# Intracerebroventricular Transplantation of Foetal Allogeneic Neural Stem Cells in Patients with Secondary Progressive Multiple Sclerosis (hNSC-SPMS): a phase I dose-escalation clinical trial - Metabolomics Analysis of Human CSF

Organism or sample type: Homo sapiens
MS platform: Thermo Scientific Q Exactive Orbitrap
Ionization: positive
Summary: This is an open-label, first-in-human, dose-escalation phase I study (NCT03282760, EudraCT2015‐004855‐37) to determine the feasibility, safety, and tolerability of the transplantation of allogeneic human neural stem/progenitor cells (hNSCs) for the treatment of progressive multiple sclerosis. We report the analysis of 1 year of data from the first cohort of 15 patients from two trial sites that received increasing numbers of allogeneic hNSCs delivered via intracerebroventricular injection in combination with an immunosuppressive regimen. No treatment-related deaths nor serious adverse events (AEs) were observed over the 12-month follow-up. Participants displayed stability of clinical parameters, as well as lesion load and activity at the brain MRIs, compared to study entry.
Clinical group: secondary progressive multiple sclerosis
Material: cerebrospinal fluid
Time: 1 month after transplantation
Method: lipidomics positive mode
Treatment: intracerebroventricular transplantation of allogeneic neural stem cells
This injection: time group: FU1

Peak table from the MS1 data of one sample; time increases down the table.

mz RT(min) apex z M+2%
403.2324 1.57 6.9e4 - -
368.3156 1.57 6.8e4 - -
177.1017 1.57 6.2e4 - -
150.7313 1.57 5.9e4 - -
158.9723 1.57 5.5e4 - -
366.3000 1.57 4.6e4 - -
128.1071 1.57 3.5e4 - -
410.3736 1.59 2.6e5 1 -
192.9794 1.59 2.5e5 - -
329.1260 1.59 2.5e5 - -
331.1054 1.59 2.3e5 - -
359.0627 1.59 2.0e5 - -
287.0965 1.59 1.9e5 - -
235.1177 1.59 1.9e5 - -
288.0782 1.59 1.8e5 - -
267.9977 1.59 1.2e5 - -
290.0580 1.59 1.2e5 - -
487.0791 1.59 1.2e5 - -
143.0550 1.59 1.1e5 - -
206.0441 1.59 9.6e4 - -
345.1017 1.59 9.0e4 - -
272.0475 1.59 6.8e4 - -
344.0871 1.59 6.3e4 - -
308.1159 1.59 6.2e4 - -
339.0381 1.59 6.0e4 - -
176.0192 1.59 6.0e4 - -
273.0269 1.59 5.9e4 - -
211.9900 1.59 5.8e4 - -
474.2675 1.59 5.1e4 - -
200.0229 1.59 4.1e4 - -
433.0628 1.61 1.4e5 - -
489.0570 1.61 9.9e4 - -
194.0704 1.61 8.3e4 - -
245.2261 1.61 6.7e4 - -
482.4041 1.61 6.2e4 - -
171.1490 1.61 5.1e4 - -
449.0786 1.63 2.7e5 1 17
435.0545 1.63 1.7e5 - -
263.2366 1.63 1.6e5 - -
382.0437 1.63 1.5e5 - -
361.0069 1.63 1.5e5 - -
426.1090 1.63 1.3e5 - -
482.1360 1.63 1.3e5 - -
390.3209 1.63 1.2e5 - -
401.0751 1.63 1.2e5 - -
533.1385 1.63 1.2e5 - -
473.0811 1.63 1.1e5 - -
431.3476 1.63 1.0e5 - -
397.2926 1.63 9.4e4 - -
471.0599 1.63 8.7e4 - -
239.0758 1.63 7.7e4 - -
411.2500 1.63 7.6e4 - -
344.9759 1.63 7.2e4 - -
448.1842 1.63 6.1e4 - -
375.0589 1.63 5.8e4 - -
373.2942 1.65 2.7e5 - -
466.1040 1.65 9.1e4 - -
354.2846 1.65 8.9e4 - -
298.2739 1.65 8.9e4 - -
320.2555 1.65 4.8e4 - -
263.1335 1.67 4.9e4 - -
269.2471 1.67 3.9e4 - -
485.2718 1.67 3.9e4 - -
338.3414 1.69 5.9e4 - -
461.2891 1.69 5.7e4 - -
241.0358 1.69 4.9e4 - -
269.2109 1.69 4.6e4 - -
201.0626 1.69 4.2e4 - -
387.3098 1.72 1.9e5 - -
613.1456 1.72 1.1e5 - -
337.0749 1.72 8.0e4 - -
441.2247 1.72 4.6e4 - -
635.1282 1.74 2.3e5 1 41
447.0995 1.74 1.6e5 - -
595.1362 1.74 1.4e5 - -
651.1019 1.74 1.3e5 1 -
596.1364 1.74 1.0e5 - -
262.9814 1.74 9.2e4 - -
329.0066 1.74 8.8e4 - -
341.3049 1.74 6.6e4 - -
344.9845 1.74 5.5e4 - -
361.1020 1.74 4.4e4 - -
264.1718 1.74 4.3e4 - -
265.1675 1.74 3.1e4 - -
542.1027 1.76 9.8e4 - -
244.1028 1.76 7.1e4 - -
299.2575 1.76 6.4e4 - -
186.9951 1.76 4.9e4 - -
228.1592 1.76 3.8e4 - -
158.0487 1.76 3.5e4 - -
204.0898 1.76 3.1e4 - -
303.0774 1.78 5.0e4 - -
468.3892 1.78 4.3e4 - -
521.1172 1.80 2.4e5 1 -
265.2521 1.80 1.9e5 - -
228.2319 1.80 6.4e4 - -
536.1653 1.82 2.7e5 - -
704.2109 1.82 9.7e4 - -
611.1678 1.82 8.6e4 - -
185.0857 1.82 8.5e4 - -
251.2001 1.82 4.8e4 - -
225.1593 1.82 4.6e4 - -
339.0381 1.84 1.8e5 - -
266.9889 1.84 1.7e5 - -
610.2377 1.84 1.1e5 - -
327.0565 1.84 1.0e5 - -
325.0223 1.84 1.0e5 - -
670.2415 1.84 6.9e4 - -
209.0238 1.84 6.2e4 - -
203.0762 1.84 5.2e4 - -
146.1538 1.84 4.5e4 - -
211.1435 1.84 3.9e4 - -
140.9855 1.84 3.8e4 - -
350.3054 1.86 1.0e5 - -
385.2429 1.88 1.7e5 - -
303.2527 1.88 1.7e5 - -
422.1334 1.88 1.6e5 - -
526.4316 1.88 7.6e4 - -
239.1487 1.88 5.0e4 - -
213.0782 1.90 2.2e5 - -
303.0546 1.90 2.1e5 - -
153.0032 1.90 1.7e5 - -
319.2993 1.90 1.6e5 - -
253.0164 1.90 1.5e5 - -
194.0298 1.90 1.3e5 - -
208.0398 1.90 1.1e5 - -
286.0089 1.90 1.0e5 - -
633.1519 1.90 8.9e4 - -
291.0379 1.90 8.6e4 - -
536.2197 1.90 6.6e4 - -
597.1147 1.90 5.6e4 - -
230.9804 1.92 2.8e5 - -
208.0315 1.92 2.8e5 - -
230.9980 1.92 2.7e5 - -
212.0806 1.92 2.7e5 - -
287.0965 1.92 2.4e5 - -
265.0890 1.92 2.1e5 - -
152.0235 1.92 2.1e5 - -
192.9795 1.92 2.1e5 - -
170.0340 1.92 2.0e5 - -
433.0834 1.92 2.0e5 - -
177.1253 1.92 1.9e5 - -
288.0790 1.92 1.9e5 - -
252.0347 1.92 1.9e5 - -
266.0866 1.92 1.8e5 - -
133.0132 1.92 1.7e5 - -
308.0254 1.92 1.7e5 - -
153.0207 1.92 1.6e5 - -
181.0709 1.92 1.6e5 - -
252.1480 1.92 1.6e5 - -
289.0760 1.92 1.4e5 - -
265.0187 1.92 1.4e5 - -
522.2041 1.92 1.4e5 - -
193.0500 1.92 1.4e5 - -
147.0623 1.92 1.3e5 - -
235.1176 1.92 1.3e5 - -
134.6393 1.92 1.3e5 - -
239.0759 1.92 1.2e5 - -
253.9962 1.92 1.1e5 - -
271.0655 1.92 1.1e5 - -
270.0682 1.92 1.0e5 - -
171.0313 1.92 1.0e5 - -
176.9847 1.92 9.7e4 - -
295.1752 1.92 9.7e4 - -
463.4057 1.92 9.6e4 - -
178.4754 1.92 9.5e4 - -
438.6140 1.92 8.8e4 - -
254.0138 1.92 7.6e4 - -
194.0473 1.92 6.8e4 - -
535.1998 1.94 1.6e5 - -
345.1011 1.94 5.7e4 - -
745.2178 1.96 2.8e5 1 36
709.1472 1.96 2.6e5 - -
374.3020 1.96 1.7e5 - -
725.1214 1.96 1.5e5 - -
335.2937 1.96 1.2e5 - -
324.9859 1.96 1.1e5 - -
357.2998 1.96 9.8e4 - -
438.3780 1.96 7.6e4 - -
401.0754 1.98 2.7e5 - -
561.0973 1.98 2.6e5 1 -
547.1174 1.98 2.6e5 1 -
326.9643 1.98 2.3e5 - -
605.1781 1.98 2.3e5 1 -
487.1473 1.98 2.1e5 - -
523.0691 1.98 1.9e5 - -
382.0435 1.98 1.9e5 - -
344.9765 1.98 1.8e5 - -
433.0470 1.98 1.5e5 - -
488.1439 1.98 1.1e5 - -
616.1200 1.98 1.1e5 - -
635.1283 1.98 1.1e5 - -
361.0068 1.98 7.9e4 - -
469.1238 1.98 7.7e4 - -
482.4039 1.98 6.7e4 - -
238.0781 2.00 2.0e5 - -
334.3105 2.00 1.1e5 - -
491.1253 2.00 1.0e5 - -
420.3311 2.00 7.2e4 - -
265.1673 2.00 4.3e4 - -
